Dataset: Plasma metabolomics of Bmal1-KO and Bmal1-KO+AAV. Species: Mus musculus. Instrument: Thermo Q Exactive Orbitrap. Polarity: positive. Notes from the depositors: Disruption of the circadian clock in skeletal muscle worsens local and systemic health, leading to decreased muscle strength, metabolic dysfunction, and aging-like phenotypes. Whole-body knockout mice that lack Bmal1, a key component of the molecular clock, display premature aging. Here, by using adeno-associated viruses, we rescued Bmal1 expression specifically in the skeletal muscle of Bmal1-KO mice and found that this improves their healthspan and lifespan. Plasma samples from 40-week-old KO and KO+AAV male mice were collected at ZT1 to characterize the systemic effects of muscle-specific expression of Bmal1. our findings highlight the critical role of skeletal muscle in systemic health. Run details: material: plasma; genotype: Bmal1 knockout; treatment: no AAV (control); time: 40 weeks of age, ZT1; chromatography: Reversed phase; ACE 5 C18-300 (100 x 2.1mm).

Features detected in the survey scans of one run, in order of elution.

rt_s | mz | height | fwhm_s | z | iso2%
50 | 148.935 | 2.7e5 | 2 | - | -
50 | 236.079 | 2.6e5 | 1 | - | -
50 | 348.078 | 2.4e5 | 2 | - | -
50 | 553.167 | 2.2e5 | 1 | - | -
50 | 260.052 | 2.0e5 | 2 | - | -
50 | 411.913 | 2.0e5 | 2 | - | -
50 | 226.951 | 1.9e5 | 1 | - | -
50 | 458.087 | 1.8e5 | 2 | - | -
50 | 453.897 | 1.6e5 | 1 | - | -
50 | 346.011 | 1.5e5 | 1 | - | -
50 | 288.054 | 1.3e5 | 2 | - | -
50 | 451.899 | 1.2e5 | 2 | - | -
50 | 252.015 | 1.2e5 | 2 | - | -
50 | 400.129 | 1.2e5 | 1 | - | -
50 | 340.780 | 1.0e5 | 1 | - | -
50 | 397.935 | 1.0e5 | 1 | - | -
50 | 206.039 | 9.5e4 | 2 | - | -
50 | 194.033 | 8.6e4 | 2 | - | -
50 | 90.977 | 8.5e5 | 2 | - | -
50 | 335.983 | 5.5e5 | 2 | - | -
50 | 150.112 | 4.7e5 | 2 | - | -
50 | 351.956 | 3.2e5 | 2 | - | -
50 | 266.849 | 2.1e5 | 2 | - | -
50 | 409.915 | 2.0e5 | 2 | - | -
50 | 225.990 | 1.9e5 | 2 | - | -
50 | 218.919 | 1.7e5 | 2 | - | -
50 | 106.951 | 1.6e5 | 2 | - | -
50 | 455.186 | 1.4e5 | 1 | - | -
50 | 267.975 | 1.4e5 | 2 | - | -
50 | 172.094 | 1.3e5 | 1 | - | -
50 | 102.091 | 1.2e5 | 2 | - | -
50 | 511.855 | 1.1e5 | 2 | - | -
50 | 122.924 | 9.0e4 | 2 | - | -
50 | 189.134 | 7.9e5 | 1 | - | -
50 | 309.128 | 6.0e5 | 4 | - | -
50 | 210.016 | 4.9e5 | 3 | - | -
50 | 196.982 | 2.8e5 | 3 | - | -
50 | 113.071 | 2.8e5 | 3 | - | -
50 | 395.938 | 2.6e5 | 2 | - | -
50 | 353.954 | 2.2e5 | 2 | - | -
